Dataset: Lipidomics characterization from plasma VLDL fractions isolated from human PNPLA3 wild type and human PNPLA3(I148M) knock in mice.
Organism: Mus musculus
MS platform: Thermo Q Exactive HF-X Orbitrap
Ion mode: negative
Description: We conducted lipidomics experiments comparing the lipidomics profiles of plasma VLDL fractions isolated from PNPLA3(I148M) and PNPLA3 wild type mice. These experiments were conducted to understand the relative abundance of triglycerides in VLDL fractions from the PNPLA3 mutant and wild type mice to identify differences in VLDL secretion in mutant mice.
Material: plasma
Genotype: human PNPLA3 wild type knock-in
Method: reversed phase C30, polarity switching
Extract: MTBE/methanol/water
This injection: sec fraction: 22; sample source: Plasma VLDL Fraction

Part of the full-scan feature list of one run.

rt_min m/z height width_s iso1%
20.58 497.440 9.0e4 23 -
20.58 574.885 8.6e4 10 -
20.60 681.641 8.8e4 11 -
20.60 807.781 8.3e4 10 -
20.60 538.926 7.6e4 8 -
20.60 208.073 7.5e4 6 -
20.61 793.630 1.1e5 16 -
20.63 230.042 8.9e4 15 -
20.63 439.890 8.4e4 9 -
20.63 371.169 7.5e4 10 -
20.63 262.124 7.0e4 9 -
20.64 568.541 1.0e5 41 -
20.64 375.165 7.3e4 10 -
20.64 362.876 5.8e4 8 -
20.66 472.911 1.1e5 12 -
20.66 471.944 1.0e5 38 -
20.66 250.160 1.0e5 8 -
20.66 426.951 8.8e4 6 -
20.66 247.795 7.2e4 6 -
20.66 505.904 6.1e4 10 -
20.67 232.932 1.2e5 33 -
20.67 317.082 7.2e4 8 -
20.67 482.466 7.1e4 9 -
20.68 581.533 1.0e5 16 -
20.68 594.592 9.4e4 12 -
20.70 596.572 1.1e5 65 -
20.71 556.871 1.3e5 21 -
20.71 385.135 8.2e4 11 -
20.71 707.694 7.7e4 16 -
20.73 224.970 1.4e5 7 -
20.73 494.853 1.2e5 9 -
20.73 245.989 9.8e4 37 -
20.73 293.103 8.4e4 13 -
20.73 715.615 7.9e4 13 -
20.73 454.435 7.1e4 4 -
20.74 568.892 1.3e5 47 -
20.74 548.883 8.2e4 18 -
20.74 315.143 7.8e4 11 -
20.74 247.094 7.4e4 10 -
20.74 227.115 7.1e4 7 -
20.74 440.420 5.6e4 9 -
20.74 429.357 5.3e4 7 -
20.76 854.962 1.1e5 16 -
20.76 457.167 7.7e4 25 -
20.77 552.545 1.2e5 73 -
20.77 315.082 1.0e5 94 -
20.77 743.596 9.6e4 32 -
20.77 780.753 8.8e4 9 -
20.77 480.959 8.3e4 10 -
20.77 414.985 7.3e4 8 -
20.77 572.822 7.1e4 14 -
20.79 249.118 9.6e4 32 -
20.79 249.220 9.1e4 15 -
20.79 250.160 8.7e4 5 -
20.79 808.784 8.4e4 8 -
20.79 286.116 7.7e4 18 -
20.80 249.214 1.3e5 10 -
20.80 466.945 1.3e5 39 -
20.80 358.086 1.2e5 119 -
20.80 506.873 1.1e5 24 -
20.80 508.894 1.1e5 50 -
20.80 341.159 8.8e4 7 -
20.80 584.841 8.4e4 20 -
20.80 654.612 8.0e4 5 -
20.81 585.535 1.8e5 16 -
20.81 248.829 1.0e5 46 -
20.81 535.935 8.1e4 22 -
20.81 530.935 7.0e4 12 -
20.83 249.023 1.0e5 3 -
20.83 652.634 9.1e4 16 -
20.83 421.943 8.4e4 32 -
20.83 489.930 8.3e4 17 -
20.83 321.944 7.9e4 6 -
20.83 228.905 7.8e4 25 -
20.83 247.795 7.5e4 7 -
20.83 510.882 7.4e4 8 -
20.83 219.099 6.9e4 4 -
20.84 312.919 1.0e5 16 -
20.84 362.941 9.8e4 24 -
20.84 262.075 9.8e4 7 -
20.84 274.977 9.5e4 5 -
20.84 365.135 9.2e4 13 -
20.84 239.129 9.0e4 7 -
20.84 285.968 8.1e4 6 -
20.84 501.441 8.1e4 18 -
20.86 522.911 1.2e5 23 -
20.86 396.891 8.9e4 9 -
20.86 208.049 7.4e4 11 -
20.86 333.939 7.3e4 7 -
20.87 553.503 1.1e5 32 -
20.87 257.126 9.3e4 18 -
20.87 427.157 8.9e4 22 -
20.87 646.857 8.4e4 7 -
20.89 224.970 1.4e5 3 -
20.89 594.592 1.2e5 80 -
20.89 669.630 1.0e5 8 -
20.89 439.889 7.5e4 10 -
20.90 411.385 1.1e5 79 -
20.90 494.853 1.1e5 21 -
20.90 713.622 9.1e4 16 -
20.90 490.859 8.3e4 8 -
20.90 357.077 7.7e4 13 -
20.90 400.109 7.0e4 5 -
20.90 471.146 6.9e4 9 -
20.90 504.879 5.5e4 7 -
20.92 248.730 2.2e5 24 -
20.92 249.214 1.5e5 17 -
20.92 624.603 1.4e5 24 -
20.92 649.652 1.3e5 23 -
20.92 286.027 9.1e4 23 -
20.92 470.914 9.1e4 23 -
20.92 401.926 6.4e4 11 -
20.92 677.684 6.0e4 9 -
20.93 709.646 1.3e5 84 -
20.93 737.703 9.3e4 6 -
20.93 566.894 7.4e4 11 -
20.95 608.608 9.7e4 23 -
20.95 835.813 9.1e4 27 -
20.95 514.894 8.7e4 15 -
20.95 458.392 7.5e4 16 -
20.95 208.073 6.6e4 10 -
20.96 231.049 7.4e4 14 -
20.97 588.836 1.1e5 16 -
20.97 702.589 7.2e4 10 -
20.99 609.585 1.1e5 16 -
20.99 372.127 8.3e4 6 -
20.99 204.940 6.8e4 10 -
20.99 496.483 6.5e4 11 -
20.99 345.983 5.7e4 9 -
21.00 266.911 7.5e4 11 -
21.00 618.868 5.9e4 5 -
21.02 622.862 8.8e4 4 -
21.02 586.904 8.5e4 20 -
21.02 620.865 8.3e4 14 -
21.02 510.498 7.9e4 25 -
21.03 243.060 9.4e4 20 -
21.03 371.169 8.9e4 15 -
21.03 497.440 8.8e4 19 -
21.05 606.849 9.7e4 18 -
21.05 247.094 8.3e4 11 -
21.05 504.877 6.7e4 6 -
21.06 230.042 8.6e4 22 -
21.08 574.885 1.0e5 15 -
21.08 293.103 8.6e4 13 -
21.08 669.630 8.3e4 4 -
21.08 246.978 7.1e4 5 -
21.08 608.847 6.7e4 10 -
21.08 504.880 5.6e4 7 -
21.09 836.814 8.3e4 13 -
21.11 713.621 9.4e4 12 -
21.11 426.951 8.1e4 19 -
21.12 808.785 1.1e5 7 -
21.12 707.694 9.5e4 17 -
21.12 691.699 7.6e4 13 -
21.14 375.164 1.0e5 27 -
21.14 281.944 8.7e4 15 -
21.14 301.524 8.3e4 6 -
21.16 224.970 1.5e5 15 -
21.18 329.159 1.4e5 66 -
21.18 456.898 1.1e5 21 -
21.18 581.555 8.5e4 3 -
21.19 286.116 1.2e5 9 -
21.19 489.930 1.1e5 11 -
21.19 737.583 8.5e4 21 -
21.19 530.935 7.6e4 10 -
21.19 471.943 6.9e4 25 -
21.19 444.891 6.5e4 9 -
21.21 656.887 1.8e5 13 -
21.21 278.111 1.2e5 100 -
21.21 548.883 1.1e5 25 -
21.21 622.624 1.0e5 18 -
21.21 253.089 1.0e5 33 -
21.21 578.870 9.5e4 19 -
21.21 460.892 9.2e4 8 -
21.21 564.895 8.4e4 10 -
21.21 238.008 6.5e4 18 -
21.22 371.169 1.5e5 7 -
21.22 400.910 1.0e5 6 -
21.22 553.503 1.0e5 61 -
21.22 737.704 1.0e5 19 -
21.22 400.109 1.0e5 24 -
21.22 249.034 9.6e4 8 -
21.22 743.596 9.0e4 13 -
21.22 215.165 6.9e4 9 -
21.22 468.897 6.9e4 5 -
21.22 229.131 6.2e4 7 -
21.24 442.895 2.2e5 10 -
21.24 510.882 2.0e5 8 -
21.24 428.102 1.9e5 12 -
21.24 467.948 1.8e5 10 -
21.24 421.943 1.7e5 9 -
21.24 500.907 1.5e5 11 -
21.24 334.998 1.4e5 12 -
21.24 346.998 1.4e5 13 -
21.24 536.885 1.2e5 13 -
21.24 274.977 1.2e5 20 -
21.24 402.985 1.2e5 9 -
21.24 401.926 1.2e5 15 -
21.24 248.828 1.1e5 47 -
21.24 557.917 1.1e5 10 -
21.24 439.889 1.0e5 10 -
21.24 430.929 9.2e4 4 -
21.24 317.966 9.1e4 13 -
21.24 280.967 8.3e4 10 -
21.24 414.985 8.1e4 10 -
21.24 505.904 7.0e4 18 -
21.24 213.099 6.4e4 11 -
21.25 285.967 2.2e5 5 -
21.25 399.960 1.9e5 12 -
21.25 264.934 1.7e5 17 -
21.25 321.944 1.7e5 9 -
21.25 446.906 1.7e5 13 -
21.25 333.939 1.6e5 8 -
21.25 294.179 1.6e5 57 -
21.25 469.914 1.4e5 10 -
21.25 535.936 1.3e5 10 -
21.25 286.027 1.3e5 12 -
21.25 514.894 1.3e5 10 -
21.25 279.010 1.3e5 15 -
21.25 249.150 1.2e5 10 -
21.25 376.905 1.0e5 8 -
21.25 402.885 1.0e5 12 -
21.25 247.795 9.7e4 36 -
21.25 427.107 9.7e4 34 -
21.25 486.952 9.1e4 68 -
21.25 308.916 8.7e4 14 -
21.25 208.073 8.3e4 14 -
21.25 582.882 8.1e4 3 -
21.25 457.167 7.8e4 8 -
21.25 208.049 7.3e4 10 -
21.25 301.528 7.1e4 9 -
21.25 293.103 7.1e4 12 -
21.25 240.929 5.5e4 7 -
21.27 355.087 2.2e5 13 -
21.27 598.549 1.6e5 53 -
21.27 212.988 1.5e5 11 -
21.27 362.942 1.4e5 16 -
21.27 492.856 1.3e5 58 -
21.27 719.588 1.3e5 18 -
21.27 221.154 1.2e5 26 -
21.27 396.892 1.2e5 7 -
21.27 343.926 1.2e5 10 -
21.27 246.121 1.1e5 10 -
21.27 266.911 1.0e5 13 -
21.27 507.877 9.4e4 19 -
21.27 301.077 9.4e4 9 -
21.28 413.091 2.1e5 30 -
21.28 371.902 1.4e5 10 -
21.28 342.054 1.4e5 16 -
21.28 323.036 1.2e5 8 -
21.28 315.082 1.1e5 48 -
21.28 250.160 9.8e4 27 -
21.28 470.973 6.6e4 9 -
21.29 458.895 1.5e5 16 -
21.29 300.082 1.4e5 33 -
21.29 262.990 1.2e5 27 -
21.29 542.855 1.1e5 58 -
21.29 386.130 1.1e5 106 -
21.29 294.098 1.0e5 8 -
21.29 501.441 9.0e4 4 -
21.29 362.876 8.1e4 7 -
21.29 538.529 7.6e4 9 -
21.29 225.897 7.4e4 7 -
21.29 262.075 7.3e4 19 -
21.29 365.135 7.0e4 8 -
21.31 357.078 1.2e5 10 -
21.31 765.733 9.4e4 8 -
21.31 574.820 9.1e4 6 -
21.31 440.420 8.2e4 10 -
21.31 480.959 6.4e4 31 -
21.32 470.913 9.7e4 9 -
21.32 427.157 9.0e4 36 -
21.32 490.859 8.8e4 17 -
21.32 249.220 8.4e4 11 -
21.32 300.132 7.1e4 14 -
21.35 341.108 8.3e4 9 -
21.35 228.905 7.8e4 16 -
21.35 534.867 6.4e4 9 -
21.37 249.023 1.2e5 25 -
21.37 249.150 1.0e5 7 -
21.37 637.618 7.8e4 11 -
21.38 581.534 1.0e5 11 -
21.38 472.408 5.8e4 7 -
21.40 249.118 1.0e5 41 -
21.40 620.864 9.5e4 13 -
21.40 227.982 6.9e4 8 -
21.41 248.937 2.0e5 20 -
21.43 506.873 9.6e4 39 -
21.43 618.867 6.3e4 9 -
21.44 586.904 9.1e4 16 -
21.44 680.666 8.5e4 23 -
21.44 737.704 8.0e4 6 -
21.44 574.885 8.0e4 8 -
21.44 536.929 6.5e4 13 -
21.44 535.935 6.0e4 8 -
21.44 208.049 5.2e4 6 -
21.46 763.606 9.5e4 11 -
21.46 317.082 8.5e4 14 -
21.47 497.440 9.3e4 20 -
21.47 584.841 8.6e4 23 -
21.47 284.943 7.8e4 7 -
21.47 793.765 7.8e4 9 -
21.47 594.964 7.8e4 8 -
21.47 301.525 7.5e4 11 -
21.47 705.715 7.3e4 7 -
21.47 892.878 6.8e4 5 -
21.49 771.965 8.9e4 4 -
21.49 836.816 8.7e4 12 -
21.49 691.698 8.4e4 12 -
21.49 793.630 8.1e4 11 -
21.50 317.966 9.3e4 11 -
21.50 709.675 8.8e4 12 -
21.50 346.872 8.3e4 13 -
21.50 245.989 8.3e4 17 -
21.52 246.978 1.0e5 19 -
21.52 331.113 1.0e5 15 -
21.52 838.950 1.0e5 5 -
21.53 572.888 1.4e5 11 -
21.53 276.104 1.1e5 24 -
21.53 584.906 9.5e4 13 -
21.53 596.572 9.4e4 19 -
21.53 399.150 8.3e4 10 -
21.53 345.983 6.8e4 9 -
21.55 212.911 2.0e5 7 -
21.56 327.093 8.0e4 11 -
21.58 606.849 1.1e5 14 -
21.58 440.419 9.6e4 15 -
21.58 231.049 8.1e4 20 -
21.59 580.577 1.2e5 59 -
21.59 230.042 9.1e4 20 -
21.59 636.639 8.3e4 9 -
21.59 424.934 5.3e4 8 -
21.61 510.883 1.1e5 17 -
21.61 371.169 8.7e4 17 -
21.61 725.694 8.6e4 11 -
21.62 384.949 1.4e5 22 -
21.62 736.586 1.3e5 140 -
21.62 556.872 1.1e5 17 -
21.62 697.661 1.1e5 31 -
21.62 472.911 8.6e4 8 -
21.62 262.124 8.6e4 8 -
21.62 548.883 8.6e4 12 -
21.62 544.968 8.1e4 6 -
21.62 471.943 8.1e4 16 -
21.62 357.226 7.2e4 6 -
21.63 204.970 1.5e5 11 -
21.63 344.091 1.4e5 10 -
21.63 264.934 1.1e5 31 -
21.63 429.357 9.3e4 6 -
21.63 535.935 9.1e4 10 -
21.63 581.555 9.1e4 11 -
21.63 334.997 8.7e4 12 -
21.63 362.942 8.4e4 7 -
21.65 421.942 1.2e5 11 -
21.65 737.582 1.0e5 24 -
21.65 308.916 1.0e5 6 -
21.65 333.939 9.4e4 14 -
21.65 248.826 9.0e4 8 -
21.65 572.822 9.0e4 12 -
21.65 307.109 8.8e4 10 -
21.65 486.952 8.8e4 12 -
21.65 470.914 8.6e4 19 -
21.65 293.103 8.1e4 6 -
21.66 304.127 1.2e5 17 -
21.66 280.931 9.8e4 13 -
21.66 253.089 9.4e4 9 -
21.66 578.870 9.2e4 25 -
21.66 503.907 7.3e4 12 -
21.68 554.874 2.0e5 37 -
21.68 652.634 1.2e5 51 -
21.68 250.160 8.8e4 10 -
21.68 689.961 7.8e4 10 -
21.68 309.172 7.0e4 4 -
21.68 264.095 6.7e4 8 -
21.69 482.467 1.0e5 40 -
21.69 854.962 9.3e4 45 -
21.69 249.023 9.2e4 10 -
21.69 584.842 9.2e4 7 -
21.69 552.545 8.8e4 11 -
21.69 357.077 8.7e4 17 -
21.69 375.152 8.2e4 9 -
21.69 301.077 7.7e4 8 -
21.69 201.113 6.0e4 6 -
21.71 236.106 1.5e5 102 -
21.71 455.152 1.4e5 118 -
21.71 257.126 9.4e4 10 -
21.71 399.150 8.7e4 19 -
21.72 715.614 8.1e4 5 -
21.72 504.878 7.3e4 7 -
21.72 229.938 6.8e4 16 -
21.74 588.836 1.1e5 72 -
21.74 262.990 1.1e5 15 -
21.74 385.135 9.2e4 11 -
21.74 246.121 8.5e4 6 -
21.74 472.408 7.5e4 11 -
21.75 300.976 1.5e5 57 -
21.75 225.897 1.1e5 6 -
21.75 239.129 1.0e5 53 -
21.75 490.859 9.1e4 20 -
21.75 345.983 8.9e4 8 -
